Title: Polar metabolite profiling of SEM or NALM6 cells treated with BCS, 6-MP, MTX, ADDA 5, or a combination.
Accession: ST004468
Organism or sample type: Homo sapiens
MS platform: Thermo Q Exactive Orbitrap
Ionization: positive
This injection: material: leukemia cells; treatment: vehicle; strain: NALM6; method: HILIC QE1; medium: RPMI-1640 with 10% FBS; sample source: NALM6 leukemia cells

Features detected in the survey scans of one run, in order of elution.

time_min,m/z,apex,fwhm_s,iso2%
9.94,318.092,1.6e5,23,-
9.94,519.259,1.3e5,34,-
9.94,202.180,1.2e5,134,-
9.94,406.097,9.5e4,54,-
9.94,229.199,7.1e4,85,-
9.94,503.230,6.8e4,149,-
9.94,338.090,5.9e4,18,-
9.94,433.331,5.5e4,11,-
9.94,278.121,5.0e4,82,-
9.97,72.068,3.9e5,6,-
9.97,195.135,7.6e4,6,-
9.97,186.095,7.4e4,68,-
9.97,126.087,6.6e4,21,-
9.99,389.080,3.1e5,13,-
9.99,338.157,8.3e4,47,-
9.99,174.127,7.3e4,88,-
10.02,231.097,6.7e5,8,-
10.02,277.102,6.7e5,6,-
10.02,261.071,6.5e5,15,-
10.02,313.066,6.4e5,13,-
10.02,391.098,5.1e5,15,14
10.02,304.066,5.0e5,15,-
10.02,308.097,4.3e5,18,-
10.02,349.087,3.9e5,18,-
10.02,331.077,3.4e5,15,-
10.02,366.103,2.8e5,16,-
10.02,274.055,2.4e5,19,-
10.02,247.093,2.3e5,18,-
10.02,437.091,2.3e5,39,-
10.02,320.061,2.2e5,57,-
10.02,252.992,2.2e5,13,-
10.02,310.076,2.2e5,58,-
10.02,229.045,1.7e5,11,-
10.02,282.082,1.6e5,24,-
10.02,424.108,1.4e5,26,-
10.02,376.098,1.3e5,15,-
10.02,433.108,1.3e5,13,-
10.02,411.124,1.2e5,20,-
10.02,245.076,1.2e5,16,-
10.02,346.124,1.1e5,15,-
10.02,262.092,9.9e4,24,-
10.02,286.055,9.7e4,19,-
10.02,363.102,9.6e4,13,-
10.02,161.055,9.1e4,23,-
10.02,222.060,8.3e4,24,-
10.02,348.056,7.9e4,11,-
10.02,482.996,7.5e4,23,-
10.02,151.050,7.4e4,31,-
10.02,381.170,7.0e4,73,-
10.02,323.080,6.9e4,24,-
10.02,154.061,6.7e4,26,-
10.02,364.087,6.4e4,13,-
10.02,431.093,6.2e4,15,-
10.02,243.061,6.2e4,31,-
10.02,348.092,6.1e4,54,-
10.02,170.081,5.6e4,18,-
10.02,447.018,5.5e4,32,-
10.02,118.050,5.4e4,16,-
10.02,117.066,5.4e4,15,-
10.05,356.167,5.9e4,31,-
10.08,442.063,2.8e5,21,-
10.08,441.066,7.5e4,16,-
10.08,175.071,6.1e4,36,-
10.08,663.453,5.6e4,15,-
10.10,584.088,6.8e5,16,-
10.10,422.035,4.5e5,18,-
10.10,737.993,4.3e5,15,16
10.10,277.066,2.8e5,15,-
10.10,561.921,2.6e5,18,-
10.10,476.033,1.8e5,15,-
10.10,403.118,1.7e5,44,-
10.10,589.009,1.7e5,19,-
10.10,589.044,1.3e5,18,-
10.10,458.022,9.8e4,15,-
10.10,336.103,8.9e4,26,-
10.10,564.920,8.0e4,13,-
10.10,135.101,7.7e4,34,-
10.10,180.050,7.6e4,18,-
10.10,216.018,7.3e4,15,-
10.10,508.041,7.0e4,16,-
10.10,759.975,6.2e4,19,-
10.10,565.917,6.2e4,11,-
10.10,601.951,5.7e4,13,-
10.10,537.190,5.6e4,21,-
10.10,96.044,5.1e4,18,-
10.10,420.114,4.3e4,23,-
10.13,602.948,2.0e5,16,-
10.13,563.922,1.2e5,18,-
10.13,479.113,1.2e5,18,-
10.13,200.040,8.7e4,11,-
10.13,546.998,6.1e4,10,-
10.13,753.970,5.2e4,11,-
10.16,125.084,7.8e5,13,-
10.16,348.070,5.1e5,31,-
10.16,291.129,4.7e5,13,-
10.16,252.071,2.1e5,16,-
10.16,226.055,2.0e5,15,-
10.16,165.051,1.7e5,18,-
10.16,461.103,1.2e5,13,-
10.16,173.055,8.3e4,10,-
10.16,126.066,8.2e4,85,-
10.16,241.066,8.0e4,16,-
10.16,567.969,7.9e4,19,-
10.16,627.948,6.4e4,13,-
10.16,507.963,6.2e4,11,-
10.16,393.290,5.2e4,11,-
10.16,137.059,4.9e4,44,-
10.16,261.060,3.9e4,10,-
10.18,428.036,5.3e5,31,-
10.18,333.092,4.0e5,13,-
10.18,529.985,3.8e5,28,-
10.18,231.011,2.6e5,28,-
10.18,344.108,2.1e5,13,-
10.18,139.018,1.3e5,36,-
10.18,281.098,7.3e4,34,-
10.18,454.997,6.1e4,13,-
10.18,181.990,5.1e4,18,-
10.21,100.063,5.9e5,21,-
10.21,317.061,1.1e5,24,-
10.21,525.029,5.5e4,10,-
10.21,257.044,4.4e4,11,-
10.26,531.156,4.6e4,8,-
10.26,420.318,3.9e4,29,-
10.29,746.098,1.2e5,16,-
10.29,289.055,5.4e4,23,-
10.29,450.018,4.8e4,24,-
10.29,438.123,4.7e4,8,-
10.29,393.113,4.3e4,18,-
10.32,104.107,4.8e5,36,-
10.32,335.071,1.8e5,16,-
10.32,207.061,1.1e5,49,-
10.32,194.045,5.3e4,62,-
10.32,431.093,4.3e4,13,-
10.35,177.050,9.7e4,15,-
10.35,330.336,4.7e4,82,-
10.37,124.082,5.3e5,20,-
10.37,124.093,2.3e5,15,-
10.37,391.044,2.0e5,16,-
10.37,359.070,1.0e5,13,-
10.37,334.087,7.3e4,18,-
10.37,169.060,5.7e4,49,-
10.37,355.098,5.6e4,34,-
10.37,394.109,5.6e4,18,-
10.37,179.045,4.9e4,8,-
10.37,382.109,4.7e4,23,-
10.37,342.081,4.5e4,28,-
10.37,133.079,4.4e4,23,-
10.37,280.101,4.0e4,11,-
10.37,308.061,4.0e4,8,-
10.37,190.107,3.8e4,19,-
10.37,382.078,3.5e4,11,-
10.37,174.076,3.1e4,13,-
10.40,362.119,3.3e5,15,-
10.40,251.087,1.9e5,21,-
10.40,363.067,8.3e4,24,-
10.40,272.076,6.1e4,16,-
10.40,761.587,5.6e4,8,-
10.40,254.121,4.6e4,51,-
10.43,247.056,4.6e5,15,-
10.43,525.280,5.6e4,51,-
10.43,110.071,5.1e4,52,-
10.43,96.044,4.6e4,15,-
10.43,255.100,4.6e4,10,-
10.43,222.060,3.3e4,11,-
10.45,483.085,6.9e4,20,-
10.45,269.038,5.6e4,7,-
10.45,237.163,5.3e4,67,-
10.45,151.096,4.0e4,93,-
10.45,226.159,3.5e4,8,-
10.48,375.114,5.9e5,13,-
10.48,360.113,1.1e5,13,-
10.48,88.112,7.1e4,57,-
10.48,467.114,5.2e4,64,-
10.48,439.224,4.7e4,72,-
10.48,189.196,4.5e4,69,-
10.51,277.103,4.8e5,13,-
10.51,518.256,3.7e5,88,-
10.51,365.069,1.8e5,13,-
10.51,461.358,1.5e5,55,-
10.51,206.113,1.4e5,28,-
10.51,569.009,1.1e5,29,-
10.51,617.948,1.0e5,11,-
10.51,410.374,8.8e4,118,-
10.51,470.114,8.7e4,15,-
10.51,337.031,7.9e4,41,-
10.51,307.066,7.4e4,13,-
10.51,388.048,7.4e4,21,-
10.51,246.001,6.9e4,36,-
10.51,238.089,6.6e4,41,-
10.51,154.061,6.3e4,51,-
10.51,163.071,6.0e4,26,-
10.51,374.363,5.9e4,15,-
10.51,680.479,5.9e4,36,-
10.51,147.091,5.9e4,42,-
10.51,356.167,5.8e4,52,-
10.51,452.246,5.7e4,69,-
10.51,433.108,5.4e4,28,-
10.51,309.227,5.0e4,21,-
10.51,234.148,4.7e4,65,-
10.51,181.990,4.2e4,15,-
10.51,462.086,4.2e4,10,-
10.51,521.196,3.8e4,11,-
10.51,288.071,3.7e4,7,-
10.54,181.008,2.5e5,29,-
10.54,230.027,2.2e5,28,-
10.54,441.079,1.4e5,23,-
10.54,147.028,1.4e5,36,-
10.54,351.103,1.3e5,21,-
10.54,370.097,1.3e5,24,-
10.54,305.098,7.2e4,20,-
10.54,131.085,7.1e4,82,-
10.54,513.119,6.8e4,31,-
10.54,283.078,6.6e4,72,-
10.54,482.996,6.5e4,23,-
10.54,265.066,6.5e4,23,-
10.54,433.331,6.0e4,55,-
10.54,118.065,5.3e4,15,-
10.54,495.109,5.3e4,15,-
10.54,348.056,4.9e4,24,-
10.54,379.098,4.8e4,41,-
10.54,363.053,4.5e4,23,-
10.54,260.185,4.4e4,77,-
10.54,198.185,4.4e4,15,-
10.54,146.165,4.2e4,25,-
10.54,329.046,4.2e4,23,-
10.54,150.026,4.1e4,64,-
10.54,151.050,4.0e4,74,-
10.56,152.070,5.6e4,83,-
10.56,420.114,3.8e4,25,-
10.56,158.117,3.5e4,36,-
10.59,229.045,5.4e5,25,-
10.59,451.119,3.9e5,20,-
10.59,242.641,3.2e5,18,-
10.59,251.027,8.8e4,15,-
10.59,183.040,7.1e4,29,-
10.59,72.081,6.6e4,72,-
10.59,507.260,5.1e4,25,-
10.59,162.039,4.3e4,25,-
10.59,221.055,3.8e4,61,-
10.62,484.276,9.1e4,18,-
10.62,144.029,4.2e4,28,-
10.62,170.081,3.4e4,31,-
10.65,161.071,4.3e4,113,-
10.67,368.166,3.4e4,28,-
10.67,163.111,3.3e4,13,-
10.70,347.072,4.6e5,18,-
10.70,346.087,1.8e5,18,-
10.70,189.050,1.1e5,38,-
10.70,706.225,9.0e4,26,-
10.70,618.198,8.6e4,10,-
10.70,538.041,8.5e4,26,-
10.70,404.024,7.3e4,20,-
10.70,549.167,7.0e4,18,-
10.70,366.085,6.5e4,33,-
10.70,410.092,6.0e4,16,-
10.70,361.087,5.4e4,26,-
10.70,462.361,4.8e4,15,-
10.70,102.091,4.4e4,54,-
10.70,188.175,4.4e4,26,-
10.70,354.102,3.9e4,16,-
10.70,395.110,3.5e4,11,-
10.70,226.159,3.2e4,21,-
10.70,123.091,3.0e4,15,-
10.73,124.083,4.6e5,20,-
10.73,124.082,4.4e5,18,-
10.73,216.050,3.3e5,15,-
10.73,231.061,1.3e5,39,-
10.73,124.050,1.2e5,21,-
10.73,141.029,6.0e4,25,-
10.73,268.066,5.9e4,23,-
10.73,275.050,5.6e4,10,-
10.73,100.082,5.1e4,39,-
10.73,170.044,4.4e4,39,-
10.73,437.104,4.3e4,11,-
10.73,214.180,3.6e4,20,-
10.73,239.012,3.5e4,36,-
10.73,164.055,3.4e4,13,-
10.73,200.128,3.3e4,23,-
10.75,618.073,6.4e4,49,-
10.78,260.040,1.7e5,13,-
10.78,174.997,1.1e5,25,-
10.78,383.092,9.0e4,59,-
10.78,336.092,7.6e4,21,-
10.78,434.092,7.4e4,20,-
10.78,448.120,6.0e4,23,-
10.78,474.085,5.3e4,18,-
10.78,477.083,4.7e4,21,-
10.78,420.318,4.7e4,43,-
10.78,212.055,4.4e4,11,-
10.78,457.072,4.2e4,13,-
10.78,154.097,3.3e4,23,-
10.81,537.037,2.7e5,29,-
10.81,296.097,1.4e5,15,-
10.81,377.082,1.1e5,16,-
10.81,443.094,9.7e4,11,-
10.81,386.081,9.3e4,15,-
10.81,211.018,9.0e4,21,-
10.81,444.078,7.8e4,16,-
10.81,320.108,7.0e4,16,-
10.81,255.008,6.7e4,21,-
10.81,206.077,6.7e4,23,-
10.81,445.039,4.8e4,11,-
10.81,267.118,4.7e4,36,-
10.81,302.098,4.7e4,18,-
10.84,190.034,4.2e5,36,-
10.84,225.071,4.0e5,28,-
10.84,236.124,3.8e5,21,-
10.84,244.045,2.3e5,11,-
10.84,172.024,1.6e5,52,-
10.84,446.094,1.4e5,13,-
10.84,360.053,9.5e4,13,-
10.84,240.050,8.6e4,15,-
10.84,344.108,8.3e4,16,-
10.84,75.100,7.0e4,75,-
10.84,261.071,6.5e4,13,-
10.84,193.008,5.6e4,21,-
10.84,213.159,5.0e4,57,-
10.84,276.195,5.0e4,80,-
10.84,437.091,4.4e4,47,-
10.84,395.093,4.4e4,31,-
10.84,761.587,4.1e4,44,-
10.84,255.977,3.5e4,13,-
10.84,462.054,3.3e4,7,-
10.84,200.055,3.3e4,13,-
10.86,247.056,6.0e5,18,-
10.86,598.000,1.8e5,23,-
10.86,338.071,1.4e5,21,-
10.86,477.002,6.0e4,10,-
10.86,289.066,6.0e4,33,-
10.86,349.017,5.4e4,15,-
10.86,480.097,3.5e4,11,-
10.86,188.128,3.4e4,16,-
10.86,663.452,3.4e4,18,-
10.89,156.990,6.2e5,15,-
10.89,156.077,5.3e5,62,-
10.89,154.990,4.4e5,21,-
10.89,158.986,2.8e5,13,-
10.89,228.975,2.7e5,15,-
10.89,270.001,2.3e5,15,-
10.89,198.017,1.9e5,13,-
10.89,139.988,1.8e5,15,-
10.89,118.079,1.5e5,46,-
10.89,226.975,1.4e5,15,-
10.89,181.014,1.2e5,15,-
10.89,199.015,1.1e5,18,-
10.89,157.988,1.1e5,15,-
10.89,271.997,9.3e4,13,-
10.89,230.970,9.1e4,18,-
10.89,169.977,8.9e4,16,-
10.89,115.964,8.7e4,15,-
10.89,182.077,5.5e4,39,-
10.89,141.983,5.2e4,10,-
10.89,197.001,5.2e4,16,-
10.89,165.051,5.1e4,15,-
10.89,537.191,4.6e4,64,-
10.89,183.010,4.3e4,10,-
10.89,166.064,4.0e4,18,-
10.92,196.016,1.3e5,23,-
10.92,617.822,7.7e4,29,-
10.92,200.012,7.4e4,13,-
10.92,141.051,5.5e4,13,-
10.92,117.959,4.0e4,10,-
10.92,507.260,3.9e4,74,-
10.94,706.082,8.6e4,56,-
10.94,229.973,6.4e4,11,-
10.94,706.368,6.2e4,38,-
10.94,213.035,5.6e4,18,-
10.94,706.653,4.1e4,11,-
10.94,415.172,3.2e4,20,-
10.94,788.613,3.1e4,11,-
10.97,113.963,6.5e4,13,-
10.97,116.107,5.5e4,60,-
10.97,397.202,3.3e4,34,-
11.00,307.077,7.3e5,15,-
11.00,125.084,5.3e5,18,-
11.00,164.067,2.9e5,23,-
11.00,366.066,2.6e5,18,-
11.00,123.040,2.1e5,16,-
11.00,195.025,1.4e5,15,-
11.00,199.107,8.8e4,64,-
11.00,590.089,8.1e4,11,-
11.00,621.192,7.2e4,15,-
11.00,263.050,6.1e4,21,-
11.00,211.002,5.7e4,20,-
11.00,143.081,5.6e4,69,-
11.00,365.026,4.1e4,43,-
11.00,168.029,3.9e4,51,-
11.00,236.051,3.9e4,13,-
11.00,124.051,3.8e4,11,-
11.00,445.382,3.7e4,52,-
11.00,194.084,3.6e4,44,-
11.00,485.219,3.6e4,16,-
11.00,209.055,3.6e4,16,-
11.00,174.039,3.3e4,11,-
11.00,152.995,3.2e4,8,-
11.00,367.005,3.1e4,31,-
11.03,444.031,1.6e5,13,-
11.03,157.080,5.7e4,34,-
11.03,237.196,5.1e4,54,-
11.03,178.159,4.7e4,75,-
